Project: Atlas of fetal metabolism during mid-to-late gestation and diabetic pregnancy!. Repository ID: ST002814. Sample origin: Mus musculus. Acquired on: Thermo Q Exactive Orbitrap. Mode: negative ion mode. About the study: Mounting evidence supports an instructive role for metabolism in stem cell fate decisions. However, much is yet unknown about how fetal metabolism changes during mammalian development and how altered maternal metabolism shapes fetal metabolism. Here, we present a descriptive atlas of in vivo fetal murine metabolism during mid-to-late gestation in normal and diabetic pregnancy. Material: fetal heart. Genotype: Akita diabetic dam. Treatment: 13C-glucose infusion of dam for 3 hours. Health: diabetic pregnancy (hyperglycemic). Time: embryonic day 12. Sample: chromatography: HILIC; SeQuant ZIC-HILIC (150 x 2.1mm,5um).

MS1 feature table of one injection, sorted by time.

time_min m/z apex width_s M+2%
12.46 205.0763 8.9e3 17 -
12.46 459.1412 8.8e3 13 -
12.46 385.0151 8.6e3 17 -
12.46 397.0177 8.6e3 27 -
12.46 169.1220 8.0e3 23 -
12.52 313.1849 1.9e5 23 -
12.52 203.0876 7.6e4 33 -
12.52 182.9552 7.1e4 322 -
12.52 223.0870 5.1e4 27 -
12.52 183.0299 4.6e4 23 -
12.52 243.0805 3.3e4 30 -
12.52 160.9341 2.9e4 64 -
12.52 351.0089 2.7e4 37 -
12.52 206.0085 2.4e4 20 -
12.52 184.9512 1.9e4 33 -
12.52 269.0603 1.9e4 30 -
12.52 139.0056 1.8e4 451 -
12.52 374.1333 1.7e4 30 -
12.52 200.9411 1.6e4 249 -
12.52 347.1602 1.5e4 17 -
12.52 190.0132 1.3e4 27 -
12.52 440.1048 1.3e4 30 -
12.52 453.1240 1.3e4 20 -
12.52 205.0855 1.2e4 27 -
12.52 332.0642 1.1e4 95 -
12.52 241.0852 1.1e4 17 -
12.52 252.0810 1.1e4 20 -
12.52 417.1538 1.1e4 17 -
12.52 137.9898 9.9e3 122 -
12.52 307.0281 9.4e3 17 -
12.52 278.9197 9.1e3 33 -
12.52 116.9189 8.5e3 51 -
12.52 166.0472 7.6e3 27 -
12.57 198.9531 8.0e4 136 -
12.57 252.0142 4.0e4 20 -
12.57 320.0614 2.4e4 20 -
12.57 258.9203 2.0e4 146 -
12.57 276.9314 1.7e4 150 -
12.57 233.0295 1.3e4 20 -
12.57 391.0015 1.2e4 30 -
12.57 329.0510 8.9e3 27 -
12.57 164.0340 8.7e3 212 -
12.62 306.1663 1.6e4 20 -
12.62 200.0022 1.5e4 174 -
12.62 349.0445 8.7e3 27 -
12.62 244.1655 8.1e3 14 -
12.68 184.9777 8.8e3 30 -
12.68 91.0297 7.5e3 119 -
12.74 164.9826 4.2e4 88 -
12.74 138.9862 4.1e4 118 -
12.74 160.9682 3.2e4 125 -
12.74 182.9455 2.4e4 105 -
12.74 241.9934 1.6e4 17 -
12.74 104.9987 1.5e4 133 -
12.74 242.9606 1.4e4 91 -
12.74 264.9426 1.0e4 64 -
12.74 126.9977 9.2e3 81 -
12.74 237.9069 8.0e3 23 -
12.74 146.9861 7.7e3 88 -
12.79 182.9352 8.3e4 67 -
12.79 220.9353 5.0e4 150 -
12.79 186.9643 2.0e4 112 -
12.79 163.9862 1.9e4 94 -
12.79 184.9941 9.4e3 74 -
12.79 121.0136 7.8e3 53 -
12.85 159.9718 9.5e3 115 -
12.91 341.1909 2.0e4 20 -
12.91 182.9993 1.9e4 47 -
12.91 126.0546 9.8e3 444 -
12.96 112.9359 3.9e4 23 -
12.96 225.9983 2.0e4 23 -
12.96 182.0085 1.8e4 20 -
12.96 173.1264 1.5e4 13 -
12.96 173.1099 1.2e4 13 -
12.96 377.0366 1.1e4 23 -
12.96 337.0264 9.8e3 20 -
12.96 251.0521 9.5e3 23 -
12.96 149.0594 8.4e3 283 -
13.02 131.0812 1.6e5 26 -
13.02 369.1968 7.0e4 20 -
13.02 384.1913 6.1e4 26 -
13.02 279.0680 6.1e4 30 -
13.02 225.0031 5.6e4 20 -
13.02 178.0586 4.7e4 26 -
13.02 229.0610 4.6e4 30 -
13.02 362.1470 3.9e4 30 -
13.02 257.0861 3.7e4 30 -
13.02 271.0808 3.6e4 30 -
13.02 347.2151 3.6e4 20 -
13.02 253.0756 2.9e4 26 -
13.02 391.1789 2.8e4 20 -
13.02 315.0443 2.6e4 30 -
13.02 156.0765 1.7e4 23 -
13.02 335.0252 1.7e4 30 -
13.02 273.0756 9.6e3 23 -
13.02 317.0235 8.3e3 20 -
13.02 222.0837 7.9e3 16 -
13.02 184.9426 7.7e3 77 -
13.07 235.0780 1.1e5 26 -
13.07 301.0499 6.0e4 30 -
